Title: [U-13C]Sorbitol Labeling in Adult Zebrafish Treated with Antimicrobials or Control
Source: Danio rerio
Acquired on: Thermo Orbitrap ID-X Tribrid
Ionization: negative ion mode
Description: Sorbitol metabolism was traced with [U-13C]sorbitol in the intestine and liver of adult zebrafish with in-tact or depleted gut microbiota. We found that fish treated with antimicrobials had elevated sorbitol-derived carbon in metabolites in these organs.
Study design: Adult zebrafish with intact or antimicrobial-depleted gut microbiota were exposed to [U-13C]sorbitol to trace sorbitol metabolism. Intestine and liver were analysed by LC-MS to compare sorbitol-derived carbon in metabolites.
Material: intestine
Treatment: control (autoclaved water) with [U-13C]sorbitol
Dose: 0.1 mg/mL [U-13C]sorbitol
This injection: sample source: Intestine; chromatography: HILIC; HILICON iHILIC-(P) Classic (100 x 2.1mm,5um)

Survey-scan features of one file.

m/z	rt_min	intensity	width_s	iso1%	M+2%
155.002	6.38	1.5e5	3	1	-
169.849	6.38	1.4e4	28	-	-
141.020	6.38	9.9e3	11	-	-
178.815	6.38	5.9e3	39	-	-
322.114	6.40	1.5e4	12	-	-
121.031	6.42	1.1e4	7	-	-
167.851	6.42	9.7e3	24	-	-
171.847	6.43	4.4e3	25	-	-
144.066	6.44	6.3e3	9	-	-
251.103	6.44	5.6e3	8	-	-
116.035	6.44	5.5e3	6	-	-
134.028	6.44	5.5e3	8	-	-
302.006	6.44	5.2e3	10	-	-
259.068	6.45	8.8e3	8	-	-
284.062	6.46	9.3e3	18	-	-
256.059	6.46	9.1e3	11	-	-
300.009	6.46	5.8e3	10	-	-
280.103	6.46	4.6e3	11	13	-
220.082	6.46	4.6e3	9	-	-
176.817	6.46	4.5e3	10	-	-
251.105	6.46	4.0e3	7	-	-
189.040	6.47	2.0e4	16	-	-
283.079	6.48	6.7e4	9	-	-
141.020	6.48	1.2e4	10	-	-
173.093	6.48	7.4e3	10	-	-
112.052	6.51	1.5e4	77	-	-
174.113	6.51	8.3e3	10	-	-
115.040	6.51	4.6e3	44	-	-
248.150	6.52	7.9e4	9	-	-
146.046	6.52	1.4e4	13	-	-
88.040	6.53	8.6e3	31	-	-
202.079	6.53	8.4e3	34	-	-
121.031	6.53	7.8e3	4	-	-
88.004	6.54	4.6e3	22	-	-
125.900	6.56	2.6e4	11	3	-
121.029	6.56	6.0e3	36	-	-
249.153	6.56	5.8e3	11	-	-
219.098	6.56	5.0e3	10	-	-
171.041	6.56	4.1e3	13	-	-
116.934	6.57	6.8e3	51	-	-
131.035	6.58	4.2e4	3	-	-
120.038	6.58	2.9e4	7	12	-
127.015	6.58	4.5e3	50	-	-
217.003	6.59	4.5e4	44	-	-
248.973	6.59	7.8e3	114	-	-
230.114	6.59	4.1e3	9	-	-
68.996	6.61	2.8e4	20	-	-
111.020	6.61	4.2e3	77	-	-
146.966	6.62	9.2e4	10	-	-
147.946	6.62	7.4e3	33	-	-
129.056	6.62	7.0e3	22	-	-
162.982	6.63	3.2e4	48	-	-
299.073	6.63	2.0e4	10	10	-
114.936	6.63	1.7e4	45	-	-
289.177	6.63	1.1e4	9	15	-
201.025	6.63	7.4e3	46	-	-
236.077	6.63	5.5e3	19	20	-
272.054	6.64	5.4e3	13	-	-
103.040	6.65	3.6e4	65	-	-
156.991	6.65	1.9e4	44	-	-
83.025	6.65	1.1e4	27	-	-
75.009	6.65	8.5e3	25	-	-
138.023	6.65	5.2e3	2	-	-
151.043	6.65	4.1e3	37	-	-
116.035	6.67	1.1e4	16	-	-
121.031	6.67	7.8e3	3	-	-
531.300	6.68	1.9e4	2	-	-
138.023	6.70	7.9e4	2	-	-
121.031	6.71	6.2e3	6	-	-
79.957	6.72	5.1e3	8	-	-
187.092	6.73	2.0e4	8	-	-
105.019	6.73	5.1e3	4	-	-
146.082	6.75	4.4e4	9	5	-
221.122	6.75	5.6e3	10	19	-
89.025	6.76	1.5e5	7	-	-
220.119	6.76	1.2e5	8	2	1
181.072	6.76	2.3e4	8	6	-
211.028	6.76	1.6e4	11	5	-
105.019	6.79	8.3e3	7	-	-
137.035	6.79	4.6e3	19	-	-
89.025	6.82	1.4e5	3	-	-
121.031	6.82	4.3e3	15	-	-
219.098	6.83	4.9e3	8	-	-
125.900	6.84	2.8e4	16	-	-
87.045	6.86	1.4e5	3	-	-
120.038	6.86	1.8e4	5	9	-
105.019	6.87	6.1e3	7	-	-
252.074	6.88	9.9e4	8	5	-
284.062	6.88	4.4e3	9	17	-
89.025	6.89	1.5e5	5	-	-
121.032	6.90	4.7e3	4	-	-
157.123	6.91	1.9e4	12	-	-
120.038	6.92	1.4e4	5	-	-
315.069	6.92	6.1e3	10	24	-
218.139	6.92	4.3e3	10	15	-
89.025	6.94	1.3e5	3	-	-
141.020	6.94	9.6e3	14	-	-
113.024	6.95	1.5e4	10	-	-
83.025	6.96	4.3e3	4	-	-
146.966	6.98	6.1e4	9	-	-
